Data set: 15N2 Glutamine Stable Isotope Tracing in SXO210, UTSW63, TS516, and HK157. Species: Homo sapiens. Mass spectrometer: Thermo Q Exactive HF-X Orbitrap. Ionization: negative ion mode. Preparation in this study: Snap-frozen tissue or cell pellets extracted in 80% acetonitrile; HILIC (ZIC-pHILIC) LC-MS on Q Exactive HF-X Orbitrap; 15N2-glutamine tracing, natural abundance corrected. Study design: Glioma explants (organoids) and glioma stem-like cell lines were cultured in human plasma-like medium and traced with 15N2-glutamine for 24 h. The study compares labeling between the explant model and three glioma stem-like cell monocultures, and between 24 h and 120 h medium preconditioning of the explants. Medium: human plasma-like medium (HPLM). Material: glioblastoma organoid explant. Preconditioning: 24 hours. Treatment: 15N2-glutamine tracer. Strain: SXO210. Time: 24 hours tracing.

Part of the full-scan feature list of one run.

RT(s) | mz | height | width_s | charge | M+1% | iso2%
133 | 226.181 | 2.1e5 | 16 | - | - | -
133 | 184.991 | 2.1e5 | 5 | - | - | -
133 | 739.512 | 2.0e5 | 18 | - | - | -
133 | 278.153 | 1.9e5 | 7 | - | - | -
133 | 754.567 | 1.7e5 | 12 | - | - | -
135 | 121.042 | 7.4e5 | 7 | - | - | -
135 | 435.251 | 5.6e5 | 25 | 1 | 23 | -
135 | 199.097 | 3.6e5 | 14 | - | - | -
135 | 225.149 | 3.6e5 | 8 | - | - | -
135 | 299.259 | 3.5e5 | 17 | - | - | -
135 | 247.072 | 2.3e5 | 10 | - | - | -
135 | 131.035 | 2.0e5 | 95 | - | - | -
135 | 325.275 | 1.8e5 | 17 | - | - | -
135 | 127.076 | 1.8e5 | 26 | - | - | -
135 | 155.037 | 1.2e5 | 27 | - | - | -
136 | 241.084 | 8.7e5 | 9 | - | - | -
136 | 335.223 | 7.5e5 | 15 | 1 | 24 | -
136 | 255.114 | 6.6e5 | 8 | - | - | -
136 | 297.243 | 5.6e5 | 17 | - | - | -
136 | 475.161 | 5.4e5 | 8 | - | - | -
136 | 187.134 | 4.1e5 | 9 | - | - | -
136 | 494.325 | 3.5e5 | 10 | - | - | -
136 | 474.257 | 3.4e5 | 16 | - | - | -
136 | 183.102 | 3.2e5 | 9 | - | - | -
136 | 225.257 | 3.0e5 | 14 | - | - | -
136 | 476.279 | 2.7e5 | 8 | - | - | -
136 | 234.064 | 2.6e5 | 12 | - | - | -
136 | 557.329 | 2.3e5 | 18 | - | - | -
136 | 725.532 | 2.2e5 | 22 | - | - | -
136 | 728.560 | 2.1e5 | 15 | - | - | -
136 | 473.145 | 2.0e5 | 10 | - | - | -
136 | 204.124 | 1.7e5 | 5 | - | - | -
136 | 797.552 | 1.4e5 | 40 | - | - | -
137 | 164.035 | 7.5e5 | 18 | - | - | -
137 | 438.299 | 5.0e5 | 10 | - | - | -
137 | 461.249 | 4.4e5 | 8 | 2 | 46 | -
137 | 285.126 | 3.7e5 | 17 | - | - | -
137 | 133.087 | 3.7e5 | 5 | - | - | -
137 | 123.056 | 3.3e5 | 6 | - | - | -
137 | 450.256 | 3.2e5 | 8 | - | - | -
